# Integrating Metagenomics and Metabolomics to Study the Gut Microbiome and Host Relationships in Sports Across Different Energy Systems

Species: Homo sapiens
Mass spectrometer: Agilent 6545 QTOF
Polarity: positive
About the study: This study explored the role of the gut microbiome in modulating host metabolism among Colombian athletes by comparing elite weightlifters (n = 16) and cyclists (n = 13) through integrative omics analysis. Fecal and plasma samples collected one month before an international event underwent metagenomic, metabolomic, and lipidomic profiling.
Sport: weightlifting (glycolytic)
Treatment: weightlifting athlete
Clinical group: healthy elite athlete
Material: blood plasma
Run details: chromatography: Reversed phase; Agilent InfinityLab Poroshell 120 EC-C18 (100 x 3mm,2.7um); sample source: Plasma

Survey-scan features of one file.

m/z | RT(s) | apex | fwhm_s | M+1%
513.356 | 867 | 2.0e3 | 41 | -
115.964 | 867 | 1.8e3 | 53 | -
521.422 | 867 | 1.3e3 | 8 | -
856.718 | 867 | 1.3e3 | 8 | -
905.482 | 868 | 5.1e3 | 58 | -
547.520 | 868 | 4.2e3 | 22 | 55
355.070 | 868 | 4.0e3 | 4 | -
121.028 | 868 | 3.1e3 | 14 | -
568.428 | 868 | 2.4e3 | 20 | -
946.469 | 868 | 1.7e3 | 25 | -
865.490 | 868 | 1.5e3 | 25 | -
543.431 | 868 | 1.5e3 | 13 | -
473.363 | 868 | 1.4e3 | 14 | -
886.539 | 868 | 1.4e3 | 8 | -
716.518 | 869 | 6.2e3 | 6 | 48
587.513 | 869 | 2.6e3 | 23 | 44
395.223 | 869 | 1.5e3 | 4 | -
745.557 | 870 | 1.8e3 | 9 | -
720.548 | 870 | 1.8e3 | 7 | -
802.539 | 870 | 1.8e3 | 18 | -
129.018 | 870 | 1.8e3 | 6 | -
153.128 | 870 | 1.7e3 | 4 | -
579.498 | 870 | 1.6e3 | 22 | -
105.034 | 870 | 1.4e3 | 29 | -
772.518 | 870 | 1.4e3 | 7 | -
702.538 | 870 | 1.3e3 | 8 | -
757.666 | 870 | 1.3e3 | 14 | -
801.688 | 870 | 1.2e3 | 19 | -
587.456 | 870 | 1.1e3 | 12 | -
135.117 | 871 | 2.6e3 | 66 | -
762.646 | 871 | 2.4e3 | 9 | -
886.504 | 871 | 2.4e3 | 62 | -
463.340 | 871 | 2.0e3 | 16 | -
890.527 | 871 | 2.0e3 | 21 | -
102.955 | 871 | 1.6e3 | 81 | -
533.382 | 872 | 4.9e3 | 5 | -
565.411 | 872 | 2.7e3 | 10 | 65
890.499 | 872 | 2.1e3 | 16 | -
121.040 | 872 | 1.9e3 | 30 | -
114.091 | 872 | 1.8e3 | 22 | -
924.487 | 872 | 1.7e3 | 77 | -
740.523 | 872 | 1.4e3 | 9 | -
377.327 | 872 | 1.2e3 | 11 | -
791.617 | 872 | 1.2e3 | 16 | -
493.350 | 873 | 2.8e3 | 4 | -
864.491 | 873 | 2.1e3 | 31 | -
773.651 | 873 | 1.9e3 | 37 | -
775.602 | 873 | 1.7e3 | 29 | -
453.357 | 873 | 1.5e3 | 7 | -
800.671 | 873 | 1.4e3 | 37 | -
836.663 | 873 | 1.3e3 | 16 | -
556.443 | 873 | 1.1e3 | 24 | -
672.491 | 874 | 5.7e3 | 6 | -
684.563 | 874 | 2.8e3 | 13 | -
751.568 | 874 | 2.2e3 | 11 | -
352.340 | 874 | 2.1e3 | 55 | -
814.570 | 874 | 1.6e3 | 21 | -
158.154 | 874 | 1.5e3 | 16 | -
410.348 | 874 | 1.5e3 | 8 | -
923.494 | 874 | 1.4e3 | 29 | -
533.457 | 874 | 1.3e3 | 18 | -
868.516 | 874 | 1.3e3 | 11 | -
857.587 | 874 | 1.2e3 | 12 | -
552.404 | 875 | 3.9e3 | 6 | -
507.272 | 875 | 3.7e3 | 5 | -
543.400 | 875 | 2.4e3 | 29 | -
628.376 | 875 | 1.8e3 | 79 | -
526.432 | 875 | 1.6e3 | 10 | -
925.488 | 875 | 1.5e3 | 5 | -
726.558 | 875 | 1.3e3 | 11 | -
319.300 | 875 | 1.3e3 | 7 | -
521.419 | 876 | 2.1e3 | 12 | -
719.569 | 876 | 1.9e3 | 11 | -
103.956 | 876 | 1.4e3 | 12 | -
612.506 | 876 | 1.3e3 | 8 | -
283.265 | 876 | 1.2e3 | 4 | -
891.530 | 876 | 1.2e3 | 7 | -
508.371 | 876 | 1.1e3 | 8 | -
336.326 | 877 | 7.5e3 | 6 | -
390.314 | 877 | 3.2e3 | 6 | -
834.652 | 877 | 2.6e3 | 6 | -
521.385 | 877 | 2.6e3 | 24 | -
599.504 | 877 | 1.8e3 | 23 | -
697.574 | 877 | 1.7e3 | 6 | -
376.318 | 877 | 1.6e3 | 9 | -
93.956 | 877 | 1.5e3 | 12 | -
778.577 | 877 | 1.4e3 | 10 | -
788.711 | 877 | 1.3e3 | 7 | -
551.467 | 877 | 1.2e3 | 25 | -
520.339 | 877 | 1.2e3 | 7 | -
781.621 | 878 | 3.0e3 | 7 | -
335.295 | 878 | 2.0e3 | 7 | -
435.347 | 878 | 1.7e3 | 8 | -
777.469 | 878 | 1.6e3 | 13 | -
984.255 | 878 | 1.5e3 | 14 | -
505.350 | 878 | 1.3e3 | 11 | -
792.650 | 878 | 1.3e3 | 13 | -
212.238 | 878 | 1.3e3 | 10 | -
731.543 | 878 | 1.3e3 | 11 | -
791.626 | 878 | 1.3e3 | 6 | -
537.416 | 879 | 3.3e3 | 6 | -
559.398 | 879 | 3.1e3 | 7 | -
475.378 | 879 | 2.3e3 | 21 | -
812.550 | 879 | 2.1e3 | 27 | -
501.393 | 879 | 1.8e3 | 5 | -
866.499 | 879 | 1.6e3 | 16 | -
898.464 | 879 | 1.5e3 | 20 | -
891.499 | 879 | 1.3e3 | 9 | -
135.044 | 880 | 6.3e3 | 44 | -
798.617 | 880 | 3.6e3 | 11 | -
161.096 | 880 | 3.6e3 | 7 | -
862.506 | 880 | 2.4e3 | 139 | -
755.606 | 880 | 2.1e3 | 19 | -
502.330 | 880 | 1.4e3 | 17 | -
776.577 | 880 | 1.3e3 | 5 | -
531.366 | 881 | 3.7e3 | 5 | -
479.334 | 881 | 2.4e3 | 11 | -
779.604 | 881 | 1.4e3 | 18 | -
788.349 | 882 | 2.6e3 | 14 | -
311.314 | 882 | 2.4e3 | 22 | -
921.456 | 882 | 2.1e3 | 41 | -
584.438 | 883 | 6.6e3 | 6 | 40
62.929 | 883 | 2.2e3 | 41 | -
848.550 | 883 | 2.0e3 | 42 | 62
433.368 | 883 | 1.4e3 | 15 | -
393.322 | 883 | 1.3e3 | 10 | -
357.231 | 883 | 1.3e3 | 7 | -
264.269 | 883 | 1.2e3 | 11 | -
429.374 | 884 | 4.8e3 | 32 | -
477.357 | 884 | 1.7e3 | 11 | -
836.681 | 884 | 1.6e3 | 9 | -
727.570 | 884 | 1.6e3 | 32 | -
720.554 | 884 | 1.5e3 | 5 | -
102.091 | 884 | 1.3e3 | 15 | -
764.599 | 885 | 1.6e3 | 10 | -
726.568 | 885 | 1.6e3 | 7 | -
740.559 | 885 | 1.5e3 | 41 | -
512.416 | 885 | 1.4e3 | 14 | -
798.630 | 886 | 3.3e3 | 9 | -
80.940 | 886 | 2.7e3 | 117 | -
184.086 | 886 | 2.5e3 | 29 | -
236.238 | 886 | 2.0e3 | 26 | -
627.536 | 886 | 1.5e3 | 14 | -
728.558 | 886 | 1.4e3 | 9 | -
892.512 | 886 | 1.1e3 | 6 | -
133.086 | 887 | 4.2e3 | 27 | -
503.410 | 887 | 3.2e3 | 6 | -
798.455 | 887 | 3.1e3 | 34 | -
640.537 | 887 | 2.8e3 | 16 | -
885.501 | 887 | 2.6e3 | 59 | -
932.503 | 887 | 1.9e3 | 51 | -
848.645 | 887 | 1.8e3 | 24 | -
855.582 | 887 | 1.4e3 | 17 | -
816.696 | 887 | 1.2e3 | 16 | -
122.054 | 887 | 1.2e3 | 10 | -
540.411 | 888 | 8.3e3 | 6 | 35
57.070 | 888 | 4.4e3 | 5 | -
465.218 | 888 | 3.8e3 | 5 | -
378.298 | 888 | 3.1e3 | 15 | -
71.086 | 888 | 2.7e3 | 7 | -
465.358 | 888 | 1.9e3 | 5 | -
818.646 | 888 | 1.5e3 | 6 | -
165.090 | 888 | 1.4e3 | 11 | -
865.491 | 888 | 1.2e3 | 8 | -
310.312 | 889 | 8.0e3 | 5 | -
239.237 | 889 | 5.8e3 | 4 | -
257.248 | 889 | 4.3e3 | 5 | -
832.639 | 889 | 2.3e3 | 8 | -
780.655 | 889 | 2.1e3 | 10 | -
279.094 | 889 | 1.8e3 | 80 | -
81.071 | 889 | 1.7e3 | 6 | -
541.387 | 889 | 1.6e3 | 8 | -
543.429 | 889 | 1.3e3 | 7 | -
85.101 | 889 | 1.3e3 | 4 | -
902.479 | 890 | 1.3e3 | 7 | -
379.228 | 891 | 6.0e3 | 5 | -
641.540 | 891 | 1.3e3 | 10 | -
250.086 | 892 | 6.1e3 | 5 | -
100.957 | 892 | 6.0e3 | 134 | -
281.248 | 892 | 4.3e3 | 8 | -
499.377 | 892 | 1.8e3 | 11 | -
748.611 | 892 | 1.6e3 | 22 | -
855.465 | 892 | 1.4e3 | 39 | -
797.453 | 893 | 4.1e3 | 34 | -
910.512 | 893 | 2.6e3 | 128 | -
789.673 | 893 | 2.0e3 | 13 | -
931.497 | 893 | 2.0e3 | 57 | -
890.505 | 893 | 1.9e3 | 23 | -
748.530 | 893 | 1.6e3 | 9 | -
946.473 | 893 | 1.5e3 | 15 | -
536.468 | 894 | 3.8e3 | 4 | -
119.086 | 894 | 2.7e3 | 32 | -
105.070 | 894 | 2.6e3 | 30 | -
445.368 | 894 | 1.8e3 | 17 | -
230.248 | 894 | 1.8e3 | 17 | -
896.454 | 894 | 1.7e3 | 34 | -
800.672 | 894 | 1.7e3 | 10 | -
501.395 | 894 | 1.6e3 | 11 | -
714.502 | 894 | 1.5e3 | 18 | -
872.540 | 894 | 1.4e3 | 22 | -
477.356 | 894 | 1.3e3 | 5 | -
574.387 | 895 | 3.5e3 | 6 | -
414.432 | 895 | 3.4e3 | 6 | -
678.553 | 895 | 3.0e3 | 42 | -
794.513 | 895 | 2.1e3 | 29 | -
814.570 | 895 | 2.1e3 | 11 | -
849.555 | 895 | 1.6e3 | 10 | -
916.516 | 895 | 1.6e3 | 53 | -
473.362 | 896 | 3.4e3 | 5 | -
816.639 | 896 | 2.5e3 | 37 | 56
150.027 | 896 | 2.3e3 | 6 | -
727.575 | 896 | 1.4e3 | 6 | -
823.596 | 896 | 1.3e3 | 4 | -
354.337 | 897 | 2.7e3 | 9 | -
713.500 | 897 | 2.6e3 | 29 | -
133.101 | 897 | 2.2e3 | 21 | -
833.649 | 897 | 2.1e3 | 38 | -
717.556 | 897 | 2.0e3 | 14 | -
853.555 | 897 | 1.7e3 | 24 | -
102.091 | 897 | 1.5e3 | 9 | -
591.461 | 897 | 1.4e3 | 15 | -
680.483 | 897 | 1.1e3 | 7 | -
807.629 | 898 | 3.4e3 | 13 | -
823.534 | 898 | 2.7e3 | 48 | -
847.545 | 898 | 2.3e3 | 50 | -
793.553 | 898 | 2.3e3 | 15 | -
750.545 | 898 | 2.0e3 | 51 | -
813.551 | 898 | 1.7e3 | 18 | -
452.394 | 898 | 1.7e3 | 8 | -
121.072 | 898 | 1.6e3 | 105 | -
779.596 | 899 | 1.4e3 | 6 | -
547.521 | 899 | 1.2e3 | 7 | -
716.557 | 900 | 3.5e3 | 20 | -
596.511 | 900 | 3.4e3 | 13 | -
854.464 | 900 | 2.9e3 | 75 | -
889.529 | 900 | 2.8e3 | 59 | -
860.500 | 900 | 2.7e3 | 97 | -
864.488 | 900 | 1.9e3 | 29 | -
59.931 | 900 | 1.8e3 | 90 | -
801.683 | 900 | 1.7e3 | 19 | -
836.668 | 900 | 1.6e3 | 7 | -
921.452 | 900 | 1.5e3 | 6 | -
579.494 | 900 | 1.5e3 | 6 | -
798.617 | 901 | 3.6e3 | 12 | -
270.279 | 901 | 2.6e3 | 12 | -
764.597 | 901 | 2.3e3 | 11 | -
922.465 | 901 | 1.8e3 | 54 | -
129.018 | 901 | 1.8e3 | 40 | -
716.581 | 901 | 1.8e3 | 11 | -
898.468 | 901 | 1.3e3 | 15 | -
645.498 | 902 | 4.8e3 | 6 | 53
775.570 | 902 | 3.5e3 | 28 | -
824.517 | 902 | 2.3e3 | 11 | -
141.113 | 902 | 1.6e3 | 7 | -
705.523 | 902 | 1.2e3 | 7 | -
672.528 | 903 | 3.2e3 | 12 | -
501.393 | 903 | 2.8e3 | 15 | -
445.368 | 903 | 1.7e3 | 11 | -
587.456 | 903 | 1.4e3 | 5 | -
408.332 | 904 | 6.2e3 | 5 | -
363.311 | 904 | 3.1e3 | 5 | -
778.576 | 904 | 1.9e3 | 19 | -
277.216 | 904 | 1.6e3 | 17 | -
557.382 | 904 | 1.5e3 | 13 | -
465.357 | 904 | 1.4e3 | 10 | -
118.967 | 904 | 1.1e3 | 7 | -
57.070 | 905 | 7.5e3 | 5 | -
123.117 | 905 | 7.4e3 | 5 | -
71.086 | 905 | 7.3e3 | 5 | -
489.356 | 905 | 6.0e3 | 8 | 37
221.227 | 905 | 5.2e3 | 4 | -
137.132 | 905 | 5.1e3 | 6 | -
463.340 | 905 | 4.9e3 | 11 | -
85.101 | 905 | 4.1e3 | 7 | -
111.117 | 905 | 3.9e3 | 7 | -
491.372 | 905 | 3.9e3 | 11 | -
541.388 | 905 | 3.4e3 | 8 | -
487.340 | 905 | 3.4e3 | 8 | -
475.340 | 905 | 3.2e3 | 5 | -
467.373 | 905 | 3.2e3 | 15 | -
407.335 | 905 | 2.7e3 | 24 | -
485.325 | 905 | 2.4e3 | 4 | -
517.388 | 905 | 2.4e3 | 21 | -
599.465 | 905 | 2.2e3 | 31 | -
531.369 | 905 | 2.1e3 | 6 | -
426.207 | 905 | 1.9e3 | 4 | -
520.408 | 905 | 1.8e3 | 6 | -
563.423 | 905 | 1.6e3 | 9 | -
751.545 | 905 | 1.5e3 | 7 | -
560.402 | 905 | 1.4e3 | 6 | -
457.369 | 905 | 1.4e3 | 5 | -
97.101 | 906 | 6.4e3 | 7 | -
406.330 | 906 | 6.0e3 | 8 | -
507.366 | 906 | 6.0e3 | 6 | -
81.070 | 906 | 5.9e3 | 5 | -
337.330 | 906 | 4.5e3 | 12 | -
433.211 | 906 | 4.3e3 | 4 | -
515.371 | 906 | 4.1e3 | 6 | -
628.501 | 906 | 4.0e3 | 11 | -
441.299 | 906 | 3.7e3 | 22 | -
493.389 | 906 | 3.6e3 | 8 | -
399.253 | 906 | 3.2e3 | 13 | -
686.576 | 906 | 3.0e3 | 4 | -
67.055 | 906 | 2.9e3 | 4 | -
620.495 | 906 | 2.9e3 | 15 | -
578.418 | 906 | 2.9e3 | 8 | 55
69.070 | 906 | 2.8e3 | 16 | -
535.134 | 906 | 2.6e3 | 4 | -
559.473 | 906 | 2.3e3 | 78 | -
633.470 | 906 | 2.3e3 | 4 | -
468.387 | 906 | 2.0e3 | 21 | -
485.356 | 906 | 1.5e3 | 7 | -
354.337 | 907 | 6.5e3 | 5 | 28
533.382 | 907 | 5.3e3 | 6 | -
552.484 | 907 | 4.1e3 | 13 | -
503.409 | 907 | 4.0e3 | 6 | -
337.311 | 907 | 3.9e3 | 8 | -
475.379 | 907 | 2.7e3 | 24 | -
561.488 | 907 | 2.7e3 | 33 | -
477.356 | 907 | 2.3e3 | 9 | -
541.452 | 907 | 2.0e3 | 10 | -
543.401 | 907 | 1.8e3 | 4 | -
455.374 | 907 | 1.3e3 | 7 | -
777.581 | 907 | 1.3e3 | 11 | -
281.248 | 908 | 8.0e3 | 6 | -
805.615 | 908 | 7.8e3 | 12 | -
339.163 | 908 | 6.6e3 | 4 | -
706.539 | 908 | 5.7e3 | 119 | -
449.363 | 908 | 5.0e3 | 8 | -
263.238 | 908 | 4.6e3 | 7 | -
597.511 | 908 | 2.5e3 | 32 | -
748.602 | 908 | 2.1e3 | 7 | -
842.569 | 908 | 2.0e3 | 7 | -
431.353 | 908 | 2.0e3 | 5 | -
716.520 | 908 | 1.9e3 | 17 | -
800.613 | 908 | 1.9e3 | 59 | -
147.117 | 908 | 1.8e3 | 4 | -
635.485 | 908 | 1.7e3 | 18 | -
699.531 | 908 | 1.5e3 | 6 | -
619.492 | 909 | 7.5e3 | 13 | -
798.598 | 909 | 4.3e3 | 14 | -
147.081 | 909 | 4.3e3 | 6 | -
798.629 | 909 | 3.9e3 | 14 | -
770.512 | 909 | 3.9e3 | 15 | -
814.573 | 909 | 3.7e3 | 17 | 47
776.522 | 909 | 3.4e3 | 8 | 53
584.474 | 909 | 3.3e3 | 12 | -
835.662 | 909 | 3.1e3 | 43 | -
822.597 | 909 | 2.9e3 | 36 | -
579.499 | 909 | 2.8e3 | 29 | -
852.553 | 909 | 2.8e3 | 33 | -
802.571 | 909 | 2.3e3 | 5 | -
464.344 | 909 | 2.0e3 | 8 | -
105.034 | 909 | 1.8e3 | 6 | -
817.642 | 909 | 1.8e3 | 11 | -
728.580 | 909 | 1.7e3 | 8 | -
149.035 | 909 | 1.6e3 | 22 | -
850.609 | 909 | 1.3e3 | 10 | -
337.201 | 910 | 5.1e3 | 5 | -
773.622 | 910 | 4.1e3 | 38 | -
764.595 | 910 | 2.5e3 | 12 | -
755.609 | 910 | 2.0e3 | 22 | -
593.477 | 910 | 1.8e3 | 6 | -
830.694 | 910 | 1.8e3 | 36 | -
150.027 | 910 | 1.8e3 | 12 | -
114.091 | 910 | 1.7e3 | 24 | -
850.666 | 910 | 1.4e3 | 22 | -
923.494 | 910 | 1.4e3 | 7 | -
347.280 | 911 | 4.8e3 | 4 | -
774.633 | 911 | 3.5e3 | 6 | -
537.414 | 911 | 3.1e3 | 6 | -
745.557 | 911 | 3.0e3 | 10 | -
364.307 | 911 | 2.7e3 | 5 | -
575.467 | 911 | 2.0e3 | 25 | -
779.607 | 911 | 1.9e3 | 7 | -
553.488 | 911 | 1.6e3 | 9 | -
239.149 | 911 | 1.4e3 | 9 | -
540.447 | 912 | 4.9e3 | 12 | -
707.542 | 912 | 4.3e3 | 39 | -
823.530 | 912 | 2.9e3 | 9 | -
503.376 | 912 | 1.8e3 | 18 | -
858.493 | 912 | 1.6e3 | 10 | -
865.516 | 912 | 1.2e3 | 6 | -
773.652 | 913 | 2.7e3 | 28 | -
171.138 | 913 | 2.3e3 | 4 | -
151.097 | 913 | 2.0e3 | 7 | -
600.477 | 913 | 2.0e3 | 16 | -
898.465 | 913 | 1.8e3 | 13 | -
340.394 | 913 | 1.6e3 | 14 | -
722.536 | 913 | 1.5e3 | 10 | -
716.552 | 914 | 4.1e3 | 10 | -
920.458 | 914 | 2.8e3 | 15 | -
848.648 | 914 | 2.0e3 | 11 | -
84.946 | 914 | 1.9e3 | 113 | -
896.454 | 914 | 1.9e3 | 14 | -
860.509 | 914 | 1.9e3 | 15 | -
788.741 | 914 | 1.6e3 | 8 | -
230.248 | 914 | 1.5e3 | 5 | -
98.971 | 914 | 1.5e3 | 12 | -
774.565 | 915 | 5.1e3 | 19 | -
